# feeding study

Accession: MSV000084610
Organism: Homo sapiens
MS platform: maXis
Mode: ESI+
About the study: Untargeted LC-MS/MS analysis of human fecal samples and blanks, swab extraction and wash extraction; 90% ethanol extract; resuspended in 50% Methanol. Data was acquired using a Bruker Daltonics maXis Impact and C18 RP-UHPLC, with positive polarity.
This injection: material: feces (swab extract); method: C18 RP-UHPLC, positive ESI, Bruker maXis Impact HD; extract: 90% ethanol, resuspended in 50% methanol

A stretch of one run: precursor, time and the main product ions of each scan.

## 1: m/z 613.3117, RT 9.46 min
strong (>30%): 109.0996 123.0409 137.0572 153.0509 165.0523 179.0693 181.0833 193.0838 195.0993 197.0784 209.0774 223.0939 237.1073 253.1021 255.1186 293.1353 295.1508 297.1299 309.1275 311.1428 313.1593 323.1465 325.1583 329.1550 341.1571 367.1684 369.1876 610.3348

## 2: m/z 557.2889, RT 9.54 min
strong (>30%): 123.0411 123.0790 137.0567 139.0748 153.0923 177.0889 179.0668 181.0822 193.0829 195.0982 197.0782 209.0782 237.1093 251.1257 253.1017 253.1392 255.1189 267.1193 295.1491 311.1454 329.1569 555.2706 557.2888
medium (5-30%): 179.1038 211.0938 223.0952 283.1154 313.1563

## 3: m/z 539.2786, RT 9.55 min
strong (>30%): 97.0649 123.0410 123.0804 123.1164 137.0572 137.0957 177.0894 181.0826 193.0814 195.0984 197.0775 209.0769 221.1136 223.0923 235.1290 237.1085 249.1081 251.1263 279.1206 281.1358 282.2789 293.1346 295.1155 295.1491 297.1295 311.1451 537.2612 537.2908

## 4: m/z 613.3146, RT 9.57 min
strong (>30%): 123.0411 123.0799 137.0563 181.0826 195.0969 197.0774 209.0769 237.1090 253.1033 255.1187 267.1200 295.1135 295.1504 311.1444 323.1445 325.1589 329.1592 341.1570 369.1867 610.3442 613.3224
medium (5-30%): 179.0685 179.1039 211.0952 279.1197 293.1341 307.1501 611.3026

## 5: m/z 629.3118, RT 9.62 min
strong (>30%): 123.0405 123.0787 137.0571 179.0674 181.0820 183.0629 195.0993 197.0772 209.0786 237.1091 239.0875 255.1186 295.1496 311.1447 325.1612 327.1422 329.1560 341.1570
medium (5-30%): 137.0940 169.0855 179.1049 193.0841 223.0924 253.1402 267.1164 323.1461 627.4933 629.3067

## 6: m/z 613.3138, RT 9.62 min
strong (>30%): 123.0411 123.0800 137.0567 139.0732 181.0826 193.0820 195.0977 197.0777 209.0781 223.0930 237.1083 251.1249 255.1210 267.1196 295.1491 309.1290 311.1433 323.1431 325.1577 329.1559 341.1547
medium (5-30%): 179.1040 183.0622 211.0915 297.1309 309.1663 327.1386 367.1718

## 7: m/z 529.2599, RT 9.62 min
strong (>30%): 97.0634 123.0410 123.0796 137.0566 139.0735 179.0655 179.1027 181.0831 197.0781 209.0782 211.0923 237.1076 255.1179 267.1180 283.1138 529.2570
medium (5-30%): 109.0642 121.0631 183.0624 195.1003 207.0997 223.0936 235.1308 239.1239 251.1219 279.1187 339.1747 527.2701

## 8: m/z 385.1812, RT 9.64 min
strong (>30%): 123.0409 137.0947 183.0615 197.0775 237.1085 255.1192
medium (5-30%): 95.0842 97.0641 99.0438 109.0651 109.1004 119.0855 121.0625 121.0999 123.0794 137.0573 139.0731 159.1164 165.0530 179.0684 179.1060 181.0810 193.0849 195.0981 209.0770 223.0937 253.1067 385.1799

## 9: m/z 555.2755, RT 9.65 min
strong (>30%): 123.0402 123.0788 137.0557 179.0667 181.0818 193.0826 195.0976 209.0768 237.1088 251.1254 295.1120 295.1483 309.1285 311.1434
medium (5-30%): 97.0641 99.0438 139.0728 177.0876 197.0786 253.1409 255.1186 265.1043 267.1174 293.1338 297.1309 323.1429 552.6320 553.2724

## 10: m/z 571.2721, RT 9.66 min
strong (>30%): 123.0415 123.0798 137.0564 139.0726 179.0676 179.1046 181.0825 183.0612 193.0824 195.0980 197.0759 209.0789 223.0933 237.1086 251.1227 253.1023 255.1185 267.1183 295.1487 297.1325 311.1452 313.1588 329.1554 569.2962
medium (5-30%): 163.0734 169.0850 211.0946 325.1598

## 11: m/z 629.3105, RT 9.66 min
strong (>30%): 123.0406 123.0799 137.0565 137.0955 179.1036 181.0848 193.0831 195.0976 197.0780 209.0776 211.0944 237.1080 255.1182 311.1443 323.1461 325.1617 329.1541 341.1551 369.1850
medium (5-30%): 179.0666 183.0621 223.0937 253.1034 267.1182 295.1517 313.1628 381.1826 627.3237

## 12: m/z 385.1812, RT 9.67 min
strong (>30%): 97.0636 111.0798 121.0615 123.0418 123.0799 179.0675 181.0826 183.0617 195.0984 255.1185
medium (5-30%): 109.0629 109.1011 113.0585 119.0853 121.1004 124.0428 125.0190 125.0943 137.0563 137.0950 139.0731 165.0904 179.1051 193.0845 197.0766 237.1106 253.1039 295.1505

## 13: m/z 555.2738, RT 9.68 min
strong (>30%): 123.0410 123.0801 137.0563 181.0819 193.0818 195.0967 197.0781 209.0774 237.1086 251.1253 253.1039 255.1198 267.1177 295.1485 311.1457 555.2758
medium (5-30%): 97.0637 123.1158 137.0956 163.0717 183.0629 223.0918 235.1322 281.1319 283.1149 295.1111 309.1670 553.2756

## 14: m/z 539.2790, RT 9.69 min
strong (>30%): 95.0849 97.0645 109.1004 123.0410 123.0791 123.1155 137.0569 177.0886 179.0658 181.0819 193.0811 195.1000 197.0774 209.0790 237.1094 251.1246 282.2794 293.1691 295.1151 295.1497 537.2651
medium (5-30%): 137.0944 151.1483 223.0889 235.1269 253.1387 267.1187 351.1752

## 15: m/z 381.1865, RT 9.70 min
strong (>30%): 95.0850 109.1005 123.0413 123.0794 137.0568 137.0946 177.0872 179.0683 179.1044 209.0786 237.1092 379.1728 381.1859
medium (5-30%): 97.0649 99.0433 107.0852 121.0614 139.0748 149.0949 163.0729 181.0819 193.0839 195.0979 221.1177 223.0923 251.1243 323.1465 379.2200

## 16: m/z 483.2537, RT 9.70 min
strong (>30%): 109.0994 123.0405 123.0799 123.1150 124.0852 137.0567 179.0683 181.0825 193.0823 195.0978 197.0769 209.0772 223.0915 237.1072 251.1232 295.1494 481.2403
medium (5-30%): 97.0650 111.0806 121.1001 137.0945 165.0520 177.0881 179.1040 235.1307 255.1192 267.1206 351.1751

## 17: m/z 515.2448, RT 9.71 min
strong (>30%): 97.0648 109.1009 123.0400 123.0802 137.0563 181.0827 195.0985 197.0779 209.0770 237.1093 253.1040 255.1187 256.2622 267.1182 325.1594
medium (5-30%): 99.0429 124.0852 137.0966 165.0519 179.1038 193.0826 211.0950 283.2634 297.1275 311.1464 329.1596 513.2608 515.2521

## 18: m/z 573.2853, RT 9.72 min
strong (>30%): 97.0637 123.0405 123.0800 137.0566 181.0818 195.0981 197.0784 209.0781 211.0908 235.1296 237.1080 253.1033 255.1189 267.1196 295.1520 311.1449 329.1568 571.4658
medium (5-30%): 137.0959 139.0750 169.0859 193.0835 223.0956 283.1123 293.1341 325.1530 327.1406 573.2809

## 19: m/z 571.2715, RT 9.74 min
strong (>30%): 113.0591 123.0410 123.0792 137.0556 181.0826 193.0828 195.0969 197.0780 209.0775 223.0941 237.1084 251.1260 253.1056 255.1190 267.1194 295.1489 309.1640 311.1434 325.1579 329.1559
medium (5-30%): 97.0639 179.0663 179.1042 183.0617 211.0929 313.1612 569.2941 571.2722

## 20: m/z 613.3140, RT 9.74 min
strong (>30%): 123.0412 123.0798 137.0568 181.0818 183.0619 195.0979 197.0784 209.0773 223.0927 237.1089 251.1233 255.1184 295.1481 311.1461 329.1555 341.1526
medium (5-30%): 177.0876 193.0839 253.1036 293.1742 307.1526 309.1307 309.1653 313.1607 323.1444 367.1690 611.3386 613.3126

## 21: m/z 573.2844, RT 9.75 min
strong (>30%): 97.0643 111.0800 123.0406 123.0797 137.0564 181.0835 183.0614 195.0989 197.0774 209.0786 237.1109 255.1191 267.1199 269.1360 295.1495 311.1459 329.1558 571.2693 571.4673
medium (5-30%): 139.0725 179.0676 193.0835 223.0953 235.1300 253.1054 271.1127 325.1614 327.1410

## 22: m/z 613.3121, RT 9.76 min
strong (>30%): 97.0645 123.0407 123.0790 137.0559 179.0676 181.0823 183.0611 193.0834 195.0991 197.0780 209.0776 221.1137 235.1286 237.1066 251.1234 253.1030 255.1179 295.1492 311.1451 313.1588 323.1467 329.1567 341.1567 353.1535 611.3364
medium (5-30%): 139.0741 327.1407 367.1745

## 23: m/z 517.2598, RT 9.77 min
strong (>30%): 97.0644 123.0404 123.0793 137.0566 139.0735 181.0823 183.0616 195.0991 197.0784 237.1095 253.1042 255.1187 515.4406
medium (5-30%): 99.0443 101.0585 109.1006 113.0593 125.0587 137.0947 177.0888 179.1045 209.0766 223.0933 235.1278 251.1246 267.1190 271.1127 515.3638

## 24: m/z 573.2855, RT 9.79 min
strong (>30%): 97.0640 123.0412 123.0790 137.0570 137.0943 139.0735 165.0888 177.0890 179.0683 179.1021 181.0833 195.0999 197.0777 209.0772 211.0932 223.0929 235.1293 237.1109 251.1232 253.1385 255.1191 267.1209 295.1550 311.1427 313.1607 329.1570 571.4651
medium (5-30%): 253.1051

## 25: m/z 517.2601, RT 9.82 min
strong (>30%): 123.0408 123.0804 137.0571 179.1044 181.0828 195.0991 197.0775 237.1080 255.1195 515.4418 517.2581
medium (5-30%): 95.0845 109.0999 111.0788 137.0949 139.0730 163.0750 169.0844 179.0666 183.0601 193.0841 209.0788 223.0913 251.1271 269.1358 311.1440 515.2404 515.3582

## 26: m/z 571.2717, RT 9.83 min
strong (>30%): 97.0642 123.0412 123.0793 137.0560 177.0889 181.0826 193.0826 195.0991 197.0763 209.0789 223.0935 237.1096 255.1207 267.1194 281.1356 295.1525 311.1449 313.1588 325.1616 329.1548 569.2883
medium (5-30%): 113.0600 121.0629 137.0970 139.0742 169.0850 179.0668 183.0607

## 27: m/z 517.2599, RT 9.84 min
strong (>30%): 97.0639 99.0447 111.0795 123.0408 123.0797 137.0567 169.0855 179.0686 181.0825 183.0611 197.0784 237.1092 255.1197 515.3689 515.4421
medium (5-30%): 121.0998 139.0743 155.1054 179.1067 193.0822 195.0973 209.0787 235.1293 251.1255 271.1128 309.1306 311.1443 515.3352

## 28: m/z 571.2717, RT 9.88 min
strong (>30%): 123.0413 123.0806 137.0569 179.0663 181.0833 195.0986 197.0775 209.0775 237.1099 255.1203 267.1209 311.1451 313.1574 329.1545 569.2953
medium (5-30%): 113.0594 115.0750 137.0968 139.0739 165.0495 169.0854 179.1060 193.0836 223.0928 251.1223 295.1503 323.1445 325.1625

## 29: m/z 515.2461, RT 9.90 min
strong (>30%): 95.0851 97.0640 123.0404 123.0800 137.0561 139.0748 179.0666 181.0829 195.0980 197.0777 209.0777 237.1089 255.1222 513.2631
medium (5-30%): 109.1004 113.0593 121.0999 123.1175 137.0947 179.1048 183.0616 251.1230 253.1046 256.2616 267.1208 269.1330 271.1132 295.1525

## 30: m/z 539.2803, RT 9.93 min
strong (>30%): 95.0844 109.1000 123.0410 123.0801 181.0822 195.0985 209.0776 221.1147 235.1308 237.1087 267.1190 282.2780 295.1488
medium (5-30%): 123.1150 137.0577 177.0890 179.0676 193.0827 197.0777 223.0914 255.1194 279.1201 281.1372 283.2783 293.1347 293.1737 311.1441 539.2775

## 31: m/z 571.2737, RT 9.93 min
strong (>30%): 123.0410 123.0798 137.0562 137.0948 165.0519 179.0655 181.0836 193.0835 195.0993 197.0775 209.0784 237.1099 251.1249 255.1209 267.1197 295.1511 309.1286 311.1456 329.1541 569.2905
medium (5-30%): 113.0592 123.1168 139.0744 253.1024 283.1145 295.1122 309.1651 325.1606

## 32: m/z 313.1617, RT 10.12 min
strong (>30%): 97.0650 109.1002 111.0806 121.1002 123.0794 181.0828
medium (5-30%): 95.0837 101.0592 107.0838 109.0637 111.0446 113.0612 119.0857 121.0621 123.0410 123.1163 133.1001 137.0973 147.1152 149.0950 159.1165 175.1109 179.1056 183.0628 193.1221 237.1080 311.1471 313.1626

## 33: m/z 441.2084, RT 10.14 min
strong (>30%): 109.1016 111.0796 121.1012 123.0416 123.0804 124.0855 137.0937 139.0740 163.0727 177.0872 179.0671 179.1046 181.0827 195.0975 197.0797 209.0774 237.1087 255.1192 295.1502 439.2255
medium (5-30%): 95.0848 99.0443 107.0855 121.0623 137.0569 183.0614 193.0823 251.1252

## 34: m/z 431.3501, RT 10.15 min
strong (>30%): 165.0900 167.0696
medium (5-30%): 95.0844 109.0646 109.1006 123.0797 124.0860 135.1174 137.0574 137.0954 139.0743 149.0955 151.0738 163.1111 165.0518 166.0945 168.0733 169.0837 177.0904 179.0688 179.1050 191.1058 193.0849 203.1061 205.1206 207.1023 429.3705 431.3493

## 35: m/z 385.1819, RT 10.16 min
strong (>30%): 95.0847 97.0639 109.0643 121.1001 123.0405 123.0791 123.1153 137.0567 139.0754 183.0618 195.0988 255.1183
medium (5-30%): 101.0594 107.0852 109.1010 113.0591 115.0744 121.0609 124.0849 125.0585 135.1155 137.0937 177.0890 179.0677 179.1049 181.0836 197.0785 237.1100

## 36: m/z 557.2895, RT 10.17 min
strong (>30%): 97.0635 123.0412 123.0793 123.1162 124.0865 137.0560 139.0727 181.0835 195.0988 197.0785 209.0772 223.0931 237.1087 251.1245 253.1045 255.1200 283.1144 295.1143 295.1482 311.1455 557.2928
medium (5-30%): 99.0446 137.0957 177.0902 183.0625 193.0846 239.0900 329.1546

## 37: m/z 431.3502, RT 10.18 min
strong (>30%): 123.0806 165.0898 167.0694
medium (5-30%): 97.0643 109.0642 111.0419 111.0794 113.0583 123.0407 123.1160 124.0861 135.1176 137.0575 137.0948 149.0951 151.0742 163.1107 165.0535 169.0855 175.1079 177.0901 179.0711 179.1057 191.1052 205.1198 207.1021 209.0784 431.3476

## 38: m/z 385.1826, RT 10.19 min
strong (>30%): 97.0639 109.0998 113.0604 123.0402 123.0796 124.0849 137.0961 139.0735 179.1048 181.0836 183.0622 197.0769 237.1099 255.1194
medium (5-30%): 95.0845 99.0428 101.0597 119.0845 121.0602 121.1019 123.1183 135.1161 137.0559 153.0903 163.0741 177.1290 179.0674 223.0941

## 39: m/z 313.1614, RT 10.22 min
strong (>30%): 97.0636 107.0848 121.1012 123.0796 137.0966 181.0834
medium (5-30%): 95.0844 109.0634 109.1010 111.0431 111.0801 113.0592 119.0846 123.1178 125.0590 125.0949 133.1003 135.0801 135.1158 139.0737 139.1104 147.1162 149.0953 153.0898 167.1051 177.0890 195.0978 311.1425

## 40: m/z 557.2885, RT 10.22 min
strong (>30%): 97.0627 111.0795 113.0584 121.0630 121.1001 123.0412 123.0801 124.0871 137.0570 179.0668 179.1057 181.0825 195.0986 197.0777 209.0778 223.0917 237.1089 251.1242 253.1057 267.1186 295.1512 311.1470 555.2769 555.3053 557.2911
medium (5-30%): 235.1296 295.1120 329.1568

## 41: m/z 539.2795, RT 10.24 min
strong (>30%): 123.0412 123.0802 124.0864 181.0819 282.2787 295.1516
medium (5-30%): 97.0649 109.1009 123.1167 137.0575 139.0741 179.0680 179.1051 193.0827 195.0985 197.0791 209.0790 221.1137 223.0948 235.1289 237.1081 251.1251 267.1185 283.2823 293.1341 537.2713 537.3015 539.2808

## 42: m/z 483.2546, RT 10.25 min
strong (>30%): 109.0999 123.0404 123.0796 124.0859 137.0567 181.0828 195.0984 209.0794 223.0939 237.1090 295.1517 481.2633 483.2568
medium (5-30%): 95.0854 97.0643 121.0622 123.1172 139.0729 149.0950 165.0900 179.0661 179.1039 181.1221 193.0821 197.0765 235.1310 251.1236 277.1390

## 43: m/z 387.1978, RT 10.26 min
strong (>30%): 97.0644 109.0643 109.1002 121.1001 123.0433 123.0794 137.0948 169.0847 181.0834 183.0610 255.1199 387.1999
medium (5-30%): 95.0850 99.0440 111.0436 113.0590 119.0854 121.0632 123.1160 125.0590 137.0576 153.0898 159.1140 179.1061 195.0979 197.0806 237.1076 385.3451

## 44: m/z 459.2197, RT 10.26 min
strong (>30%): 97.0644 101.0596 109.1004 115.0756 121.0999 123.0417 123.0800 125.0938 137.0578 137.0962 139.0733 179.1039 181.0829 183.0621 195.0998 197.0788 251.1260 255.1187
medium (5-30%): 95.0838 99.0438 109.0639 113.0586 124.0875 125.0586 155.1058 165.0908 169.0852 269.1345

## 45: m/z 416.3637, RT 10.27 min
strong (>30%): 151.0745
medium (5-30%): 97.0640 123.0797 150.0668 152.0800 177.0908 191.1060 416.3621
weak (<5%): 99.0433 123.0415 135.0782

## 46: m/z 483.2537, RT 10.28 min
strong (>30%): 97.0638 109.1003 111.0804 113.0593 121.0630 123.0409 123.0795 124.0859 137.0561 137.0968 139.0738 177.0890 179.0667 179.1040 181.0833 193.0844 195.0993 209.0777 235.1318 237.1078 293.1337 295.1517 481.2378 481.2652 483.2503
medium (5-30%): 163.0722 183.0614 223.0935

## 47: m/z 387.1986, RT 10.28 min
strong (>30%): 95.0856 97.0642 109.0640 123.0800 137.0956 181.0856 183.0615 255.1197 387.1964
medium (5-30%): 99.0424 99.0794 101.0596 109.1001 111.0823 121.0619 121.0999 123.0408 123.1152 124.0855 135.1174 137.0552 139.0753 153.0891 169.0840 177.0870 179.1052 237.1063 256.1246

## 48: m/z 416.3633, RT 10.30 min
strong (>30%): 151.0745
medium (5-30%): 123.0795 150.0670 152.0797 177.0905 191.1058 416.3636
weak (<5%): 205.1217

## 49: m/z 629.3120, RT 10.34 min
strong (>30%): 123.0413 123.0794 124.0849 137.0571 137.0940 181.0827 195.0988 197.0778 209.0768 237.1109 251.1261 255.1195 311.1435 313.1602 323.1476 325.1604 329.1554 341.1562 627.5331
medium (5-30%): 97.0635 113.0585 139.0740 179.1042 193.0836 269.1355 295.1505 369.1865 627.3033

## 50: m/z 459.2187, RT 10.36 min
strong (>30%): 97.0637 123.0407 123.0792 137.0564 197.0777 255.1199
medium (5-30%): 95.0849 99.0437 101.0573 107.0840 109.1009 111.0426 111.0793 113.0601 115.0763 121.1007 124.0860 137.0950 139.0729 151.1118 155.1051 165.0897 169.0844 179.0679 179.1048 181.0832 237.1084 269.1355

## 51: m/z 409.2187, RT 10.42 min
strong (>30%): 121.1006 123.0797 124.0858 179.0689 179.1045 237.1082 407.2043 407.2400 409.2180
medium (5-30%): 97.0650 109.0644 109.1009 123.0403 123.1160 137.0583 137.0959 151.0732 165.0878 181.0824 193.0830 195.0978 209.0792 221.1150 223.0920 277.1399 347.1817 349.1978 351.1756
